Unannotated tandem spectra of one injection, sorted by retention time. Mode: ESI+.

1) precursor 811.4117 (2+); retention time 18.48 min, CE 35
> 50 %: [736.634]
15–50 %: [1164.555,788.653,737.498,680.108]
4–15 %: [1222.612,1221.541,1166.513,1165.578,1066.573,1065.581,801.936,794.227,793.163,787.850,728.019,723.030,722.288,681.009,666.182]

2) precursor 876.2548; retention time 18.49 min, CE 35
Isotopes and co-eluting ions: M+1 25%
> 50 %: [530.845,369.021]
15–50 %: [351.091]
4–15 %: [651.989]

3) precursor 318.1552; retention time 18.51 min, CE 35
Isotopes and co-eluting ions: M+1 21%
> 50 %: [301.107,300.152,175.185,158.129]
15–50 %: [258.138,157.179,144.067]
4–15 %: [259.270,201.165]

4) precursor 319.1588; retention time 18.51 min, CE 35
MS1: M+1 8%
> 50 %: [301.159,300.178,175.153,158.134]
15–50 %: [302.140,258.111,157.187,144.129]
4–15 %: [259.172,240.174,201.192,176.201,145.185]

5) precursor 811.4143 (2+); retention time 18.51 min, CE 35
> 50 %: [736.924,736.314,680.484]
15–50 %: [1165.539,1164.568,788.235,737.603,679.808]
4–15 %: [1223.683,1222.639,1221.570,1166.662,1066.570,1065.453,801.725,794.668,793.954,793.351,788.990,728.239,723.348,722.701,666.353,665.720]

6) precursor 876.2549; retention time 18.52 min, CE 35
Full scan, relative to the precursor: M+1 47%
> 50 %: [530.947,369.039]
15–50 %: [351.085]
4–15 %: [736.975,652.086,439.032,345.910]

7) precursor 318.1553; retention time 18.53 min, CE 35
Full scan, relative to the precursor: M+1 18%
> 50 %: [301.153,300.150,175.152,158.200]
15–50 %: [258.126,157.154,144.129]

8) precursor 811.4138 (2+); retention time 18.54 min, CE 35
> 50 %: [736.669]
15–50 %: [788.154,737.499,680.104]
4–15 %: [1222.583,1221.552,1165.608,1164.559,1066.471,1065.506,801.814,793.291,788.918,727.821,722.703,680.958,666.162]

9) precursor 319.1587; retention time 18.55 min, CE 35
> 50 %: [301.162,300.168,175.128,158.187]
15–50 %: [302.188,258.102,176.135,157.159,144.099]
4–15 %: [259.124,240.230,201.126,159.160,145.135]

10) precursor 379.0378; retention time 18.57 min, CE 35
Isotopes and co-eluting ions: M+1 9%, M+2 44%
> 50 %: [311.009]
15–50 %: [310.024]

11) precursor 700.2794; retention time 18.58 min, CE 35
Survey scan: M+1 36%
> 50 %: [341.102,234.966]
15–50 %: [520.195,358.661,323.246,291.164]
4–15 %: [520.960,490.115,381.173,357.353,324.793,308.377,263.141,205.077]

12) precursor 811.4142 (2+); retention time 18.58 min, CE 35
> 50 %: [736.673]
15–50 %: [737.544,680.116]
4–15 %: [1222.627,1221.591,1165.557,1164.561,1065.494,793.541,788.603,787.911,728.126,722.786,680.984,666.052]

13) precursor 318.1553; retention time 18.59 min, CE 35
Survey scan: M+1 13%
> 50 %: [301.121,300.159,175.167,158.182]
15–50 %: [258.224,157.180,144.182]
4–15 %: [240.221,239.208,201.116]

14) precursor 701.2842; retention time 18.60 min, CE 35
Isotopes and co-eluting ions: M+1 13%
> 50 %: [453.004,342.162]
15–50 %: [688.784,643.539,640.295,638.268,634.185,633.130,625.186,603.715,599.853,570.994,555.275,521.160,520.473,358.416,341.133,324.318,311.320,235.878,235.106]
4–15 %: [681.278,626.494,611.034,552.232,549.582,539.079,527.653,518.373,488.218,454.251,408.308,323.254,232.126]

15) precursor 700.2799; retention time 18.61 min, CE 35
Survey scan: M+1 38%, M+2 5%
> 50 %: [341.041,234.995]
15–50 %: [358.721,323.149]
4–15 %: [642.350,607.542,538.308,520.523,519.576,490.312,357.110,283.268,271.176,205.019]

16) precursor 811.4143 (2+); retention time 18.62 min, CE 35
> 50 %: [736.726,680.182]
15–50 %: [788.555,737.518]
4–15 %: [1222.519,1221.626,1166.629,1165.540,1164.519,1066.398,1065.590,793.560,787.937,728.462,722.662,681.018,666.549,665.906]

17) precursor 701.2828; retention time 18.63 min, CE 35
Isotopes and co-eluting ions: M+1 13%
> 50 %: [235.128]
15–50 %: [684.687,682.547,621.424,618.771,596.471,521.603,520.989,358.769,342.156,340.979,323.992,239.257,236.275]
4–15 %: [683.294,667.479,554.447,532.930,530.445,498.365,310.175,276.062,206.066,205.147]

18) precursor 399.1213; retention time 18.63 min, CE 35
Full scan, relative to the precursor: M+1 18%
> 50 %: [237.123]
15–50 %: [160.185]
4–15 %: [279.058]

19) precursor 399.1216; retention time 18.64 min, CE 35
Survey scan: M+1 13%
> 50 %: [237.051]
15–50 %: [160.191]

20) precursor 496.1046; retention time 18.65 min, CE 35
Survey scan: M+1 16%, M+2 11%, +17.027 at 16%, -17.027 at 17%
> 50 %: [479.087,398.857]
15–50 %: [478.257,477.481,374.910]
4–15 %: [468.108,460.220,443.017,424.922,365.401,357.335,334.316,318.277,309.290,302.074,297.091,283.295,235.288,209.080]

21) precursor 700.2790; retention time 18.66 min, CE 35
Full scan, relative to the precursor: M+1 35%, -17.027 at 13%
> 50 %: [341.165,235.056]
15–50 %: [682.148,680.301,591.185,519.508,431.251]
4–15 %: [668.517,667.463,641.213,624.509,554.226,537.162,517.010,500.804,490.332,453.967,372.045,357.979,328.356,323.197,290.885,239.134,234.051]

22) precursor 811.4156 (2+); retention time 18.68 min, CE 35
> 50 %: [736.623]
15–50 %: [1164.516,737.457,680.096]
4–15 %: [1222.542,1221.559,1166.530,1165.541,1066.556,1065.458,793.624,788.635,787.921,727.787,722.635,681.067,666.102]

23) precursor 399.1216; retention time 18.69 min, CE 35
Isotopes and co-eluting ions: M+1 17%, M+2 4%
> 50 %: [237.002]
15–50 %: [160.108]

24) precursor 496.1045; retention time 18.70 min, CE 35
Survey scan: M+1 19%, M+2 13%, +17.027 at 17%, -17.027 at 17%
> 50 %: [478.682,478.064,398.969]
15–50 %: [451.952,375.152]
4–15 %: [480.098,479.342,474.262,472.732,460.226,450.241,398.208,357.107,334.096,317.080,310.078,231.817,160.076]

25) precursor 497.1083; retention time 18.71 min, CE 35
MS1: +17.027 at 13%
> 50 %: [479.046]
15–50 %: [480.112,400.001,341.219]
4–15 %: [442.229,425.825,424.876,396.425,392.160,381.408,376.406,374.874,323.269,294.156,283.122,239.967,160.175]

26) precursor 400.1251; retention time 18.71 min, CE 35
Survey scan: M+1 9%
> 50 %: [238.111]
15–50 %: [237.074,161.208,160.151]
4–15 %: [383.121,280.170]

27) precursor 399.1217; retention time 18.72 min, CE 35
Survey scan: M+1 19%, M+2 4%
> 50 %: [237.082]
15–50 %: [160.191]

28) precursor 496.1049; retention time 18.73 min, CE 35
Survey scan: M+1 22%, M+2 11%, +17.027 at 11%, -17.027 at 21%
> 50 %: [479.159,398.902]
15–50 %: [478.471,477.764,375.080]
4–15 %: [460.060,455.265,351.152,344.035,333.410,322.824,300.283,296.256,260.096]

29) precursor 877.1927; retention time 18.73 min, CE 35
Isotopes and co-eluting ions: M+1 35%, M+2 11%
> 50 %: [531.000,369.276]
15–50 %: [806.997,766.217,745.966,717.543,652.823,652.010,635.025,575.379,498.377,438.261]
4–15 %: [858.476,825.894,779.262,737.174,715.249,714.595,642.391,634.373,578.980,576.267,573.644,547.467,537.254,534.857,529.167,497.147,490.108,450.824,439.067,413.083,370.237,345.797,320.169,263.199]

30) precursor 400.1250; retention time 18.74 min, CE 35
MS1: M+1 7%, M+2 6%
> 50 %: [238.140,237.054]
15–50 %: [161.183,160.132]
4–15 %: [364.268,346.119,280.030]

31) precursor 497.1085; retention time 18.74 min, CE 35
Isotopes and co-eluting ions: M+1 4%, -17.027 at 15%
> 50 %: [479.253]
15–50 %: [480.247,375.328,350.060,335.040]
4–15 %: [478.147,475.946,471.999,453.234,452.226,423.335,416.357,407.209,366.291,344.128,335.923,321.145,318.128,284.010,226.794]

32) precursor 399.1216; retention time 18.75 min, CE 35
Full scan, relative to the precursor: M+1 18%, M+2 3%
> 50 %: [237.102]
15–50 %: [160.130]

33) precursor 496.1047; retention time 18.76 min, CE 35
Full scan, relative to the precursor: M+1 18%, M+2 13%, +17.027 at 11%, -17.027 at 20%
> 50 %: [479.093,478.272,398.956]
15–50 %: [374.888]
4–15 %: [358.256,349.208,271.209,159.866]

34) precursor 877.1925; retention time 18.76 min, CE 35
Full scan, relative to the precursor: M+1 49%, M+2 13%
> 50 %: [715.191,651.968,563.793,530.915,369.025]
15–50 %: [858.820,816.698,812.050,711.954,497.301,463.186,421.106,376.966,370.196]
4–15 %: [777.373,695.910,676.939,666.285,632.928,539.091,534.027,457.235]

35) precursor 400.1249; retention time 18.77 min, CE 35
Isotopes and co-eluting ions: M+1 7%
> 50 %: [238.031,237.104]
15–50 %: [280.073,161.162,160.197]
4–15 %: [382.216]

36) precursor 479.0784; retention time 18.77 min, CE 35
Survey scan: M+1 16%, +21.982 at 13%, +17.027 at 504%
> 50 %: [398.858,237.120]
15–50 %: [160.174]

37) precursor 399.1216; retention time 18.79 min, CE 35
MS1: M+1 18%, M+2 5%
> 50 %: [237.016]

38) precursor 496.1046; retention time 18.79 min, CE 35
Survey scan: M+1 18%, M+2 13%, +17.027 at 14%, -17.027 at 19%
> 50 %: [479.138,398.947]
15–50 %: [478.022,267.283]
4–15 %: [460.271,421.222,402.778,375.336,334.353,233.084]

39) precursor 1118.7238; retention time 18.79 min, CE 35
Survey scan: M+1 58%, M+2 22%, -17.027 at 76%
> 50 %: [971.584]

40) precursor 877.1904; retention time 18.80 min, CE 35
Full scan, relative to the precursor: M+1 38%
> 50 %: [635.134]
15–50 %: [804.458,778.537,764.440,617.990,590.597,576.084,473.277,369.270,350.828]
4–15 %: [847.446,765.982,744.465,736.594,620.504,610.905,498.064,494.742,394.882,346.025]

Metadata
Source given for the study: Brassica oleracea var. capitata
Acquired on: LTQ-FT (Thermo Fisher Scientific)
Sample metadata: tissue: leaf; organism: Brassica oleracea var. capitata; cultivar: YR Tenkuu
Dataset: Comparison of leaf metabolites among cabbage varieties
